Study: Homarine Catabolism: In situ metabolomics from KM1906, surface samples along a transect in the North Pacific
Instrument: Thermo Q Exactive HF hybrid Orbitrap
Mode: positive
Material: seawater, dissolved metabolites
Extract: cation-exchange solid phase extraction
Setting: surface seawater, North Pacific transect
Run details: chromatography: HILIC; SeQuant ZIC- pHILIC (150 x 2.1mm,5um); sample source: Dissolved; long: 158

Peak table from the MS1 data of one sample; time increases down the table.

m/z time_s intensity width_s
243.002 662 2.2e4 20
480.863 662 1.6e4 8
179.064 662 1.5e4 18
218.045 663 2.2e4 14
343.154 663 2.0e4 9
166.144 663 1.7e4 17
241.004 664 1.5e4 38
384.359 665 1.5e4 22
75.094 665 1.5e4 12
422.870 666 2.0e4 109
86.097 666 1.7e4 21
332.186 666 1.6e4 13
140.143 666 1.5e4 12
151.062 667 6.3e4 17
360.852 668 1.6e4 61
219.936 668 1.6e4 27
139.075 668 1.5e4 12
186.149 670 1.7e4 57
116.127 670 1.6e4 7
209.048 672 3.1e4 13
129.066 672 2.7e4 18
274.910 672 1.9e4 18
210.998 673 6.5e4 16
402.885 673 2.8e4 34
298.909 673 2.0e4 22
354.939 673 2.0e4 38
105.034 673 1.7e4 22
314.887 673 1.6e4 37
498.797 673 1.6e4 7
296.918 673 1.5e4 17
360.181 673 1.5e4 36
252.025 673 1.5e4 13
139.027 674 5.8e4 66
256.264 674 5.6e4 272
352.909 674 2.9e4 29
322.867 674 2.2e4 28
127.087 674 1.9e4 20
202.934 674 1.7e4 22
473.898 674 1.7e4 23
159.065 674 1.6e4 81
